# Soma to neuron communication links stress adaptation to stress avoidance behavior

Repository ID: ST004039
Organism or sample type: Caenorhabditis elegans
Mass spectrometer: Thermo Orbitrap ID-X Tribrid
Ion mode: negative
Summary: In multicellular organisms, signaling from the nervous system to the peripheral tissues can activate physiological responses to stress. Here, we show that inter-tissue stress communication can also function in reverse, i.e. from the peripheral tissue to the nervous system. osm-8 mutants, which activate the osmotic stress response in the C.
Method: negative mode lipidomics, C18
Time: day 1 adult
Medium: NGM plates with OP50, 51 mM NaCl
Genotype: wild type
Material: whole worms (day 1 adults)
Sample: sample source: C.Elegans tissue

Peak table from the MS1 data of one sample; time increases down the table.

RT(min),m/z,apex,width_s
9.04,784.512,1.6e5,12
9.04,341.160,1.4e5,697
9.04,779.486,1.3e5,9
9.04,804.518,5.3e4,6
9.07,746.497,2.5e5,12
9.07,305.124,5.6e4,67
9.09,660.461,5.1e5,9
9.09,834.528,7.1e4,11
9.12,721.481,4.6e5,9
9.12,764.523,2.5e5,11
9.12,807.517,1.6e5,8
9.12,908.562,1.5e5,11
9.12,841.568,7.2e4,8
9.12,920.562,6.6e4,24
9.12,758.533,5.7e4,6
9.14,519.281,1.5e5,72
9.14,408.348,1.3e5,8
9.14,794.497,9.6e4,27
9.14,257.176,8.6e4,227
9.14,543.499,8.5e4,8
9.14,738.500,7.3e4,11
9.14,358.195,5.9e4,207
9.14,331.213,5.3e4,76
9.17,465.234,5.7e4,33
9.19,790.538,5.4e5,9
9.19,896.562,1.2e5,8
9.19,741.471,6.8e4,8
9.22,705.473,3.8e5,9
9.22,742.502,8.9e4,9
9.25,752.523,2.8e5,8
9.25,411.384,2.3e5,15
9.25,772.513,1.6e5,9
9.25,965.536,1.2e5,6
9.25,330.164,6.4e4,198
9.25,535.398,5.7e4,8
9.27,768.517,1.9e5,9
9.27,784.513,1.9e5,8
9.27,730.502,8.5e4,14
9.27,476.258,5.6e4,99
9.30,735.496,3.7e5,9
9.30,632.511,2.2e5,6
9.30,637.254,8.1e4,6
9.30,451.218,6.9e4,32
9.30,274.101,5.6e4,75
9.30,415.306,5.3e4,21
9.32,788.544,5.4e5,11
9.32,615.520,2.0e5,8
9.32,687.480,1.7e5,9
9.32,407.314,1.6e5,6
9.32,771.517,1.4e5,8
9.32,691.551,9.6e4,6
9.32,972.594,8.2e4,6
9.32,257.240,6.7e4,131
9.32,439.379,5.8e4,15
9.32,409.296,5.2e4,11
9.35,714.507,1.5e5,12
9.35,327.181,1.4e5,542
9.35,629.502,1.0e5,8
9.35,645.497,7.8e4,8
9.35,439.306,5.2e4,73
9.37,822.528,6.7e4,11
9.37,381.373,6.4e4,67
9.40,643.515,5.5e5,8
9.40,396.348,1.4e5,8
9.40,397.259,5.7e4,205
9.40,812.541,5.3e4,14
9.42,555.384,2.2e5,8
9.42,824.544,8.2e4,8
9.42,780.518,5.2e4,20
9.45,485.457,4.8e5,8
9.45,834.528,1.9e5,8
9.45,721.481,1.5e5,8
9.45,742.502,7.8e4,6
9.45,699.480,7.3e4,21
9.47,765.526,7.6e4,6
9.50,864.531,2.2e5,8
9.50,752.522,2.1e5,11
9.50,697.481,1.6e5,11
9.50,947.581,1.1e5,23
9.52,850.559,4.3e5,11
9.52,810.528,2.4e5,8
9.52,659.466,9.1e4,9
9.52,847.559,8.7e4,8
9.52,762.565,8.7e4,6
9.52,599.446,8.6e4,6
9.55,864.618,2.2e5,11
9.55,816.566,1.3e5,14
9.55,744.555,7.1e4,11
9.55,864.504,6.7e4,9
9.57,791.486,2.8e5,8
9.57,442.390,2.8e5,8
9.57,740.523,2.2e5,11
9.57,946.578,1.7e5,26
9.57,758.533,8.2e4,11
9.57,554.479,7.6e4,6
9.60,366.337,4.3e5,8
9.60,772.513,4.0e5,9
9.60,784.513,1.0e5,8
9.60,702.507,7.2e4,6
9.62,734.497,1.3e5,9
9.62,778.538,5.9e4,23
9.65,761.581,2.5e5,9
9.65,423.384,8.2e4,33
9.68,792.518,3.9e5,9
9.68,643.515,3.9e5,8
9.68,685.481,9.2e4,8
9.68,413.254,6.7e4,429
9.68,346.158,5.7e4,33
9.68,391.233,5.4e4,50
9.70,764.544,5.5e5,9
9.70,739.539,2.6e5,8
9.70,760.513,2.5e5,9
9.70,788.544,7.4e4,11
9.70,884.562,6.9e4,9
9.70,643.458,5.7e4,6
9.73,795.518,1.2e5,8
9.73,353.160,5.5e4,24
9.73,935.581,5.3e4,6
9.75,816.552,1.4e5,9
9.78,806.533,9.1e4,9
9.78,592.494,6.7e4,8
9.78,543.499,6.5e4,6
9.78,351.326,5.6e4,9
9.78,505.229,5.5e4,56
9.80,752.523,5.0e5,9
9.80,735.496,1.7e5,9
9.80,922.578,1.3e5,12
9.83,764.523,4.9e5,9
9.83,878.591,2.5e5,14
9.83,876.575,6.6e4,23
9.83,376.169,5.6e4,29
9.85,755.486,1.2e5,9
9.85,545.260,5.4e4,27
9.88,681.473,5.4e4,9
9.90,643.515,3.8e5,8
9.90,700.324,1.4e5,15
9.93,740.523,1.5e5,9
9.93,739.479,1.5e5,6
9.93,972.593,1.1e5,11
9.93,872.541,7.9e4,9
9.95,897.548,1.0e5,8
9.95,434.211,7.0e4,30
9.95,257.212,5.8e4,23
9.95,389.290,5.7e4,208
9.95,385.150,5.6e4,30
9.95,305.124,5.2e4,33
9.98,686.476,2.9e5,9
9.98,788.523,2.6e5,8
9.98,399.238,1.1e5,332
9.98,425.291,7.2e4,233
9.98,559.276,5.5e4,99
9.98,395.316,5.4e4,61
10.01,750.507,1.9e5,11
10.01,809.516,9.9e4,38
10.03,810.529,1.3e5,9
10.03,339.181,7.6e4,379
10.03,295.119,7.3e4,93
10.06,766.539,5.6e5,17
10.06,818.495,1.9e5,9
10.06,761.581,1.7e5,12
10.06,730.503,1.2e5,6
10.06,1480.039,1.1e5,8
10.06,499.291,6.1e4,184
10.06,300.153,5.5e4,44
10.08,733.502,4.3e5,8
10.08,808.513,2.0e5,37
10.08,1473.992,1.0e5,6
10.08,497.348,5.4e4,33
10.11,778.539,5.0e5,9
10.11,756.518,2.6e5,9
10.11,776.524,1.1e5,8
10.11,1323.830,9.8e4,6
10.11,775.528,8.6e4,6
10.11,621.306,7.1e4,9
10.11,301.093,5.6e4,81
10.11,471.296,5.2e4,47
10.11,311.114,5.2e4,72
10.13,648.324,2.7e5,9
10.13,669.473,1.4e5,11
10.13,789.609,1.3e5,8
10.13,589.323,1.0e5,17
10.13,659.513,6.8e4,6
10.13,451.218,6.4e4,52
10.13,302.169,6.2e4,43
10.16,711.497,4.5e5,9
10.16,759.518,3.6e5,8
10.16,1348.843,2.1e5,6
10.16,844.510,1.9e5,11
10.16,339.327,1.8e5,9
10.16,585.360,1.7e5,9
10.16,731.386,1.1e5,12
10.16,699.322,7.3e4,9
10.16,569.297,7.2e4,9
10.16,585.290,5.4e4,6
10.18,673.481,1.0e5,8
10.18,793.607,8.1e4,6
10.18,429.285,6.7e4,295
10.18,427.343,6.5e4,113
10.18,274.101,6.2e4,119
10.21,798.528,1.2e5,12
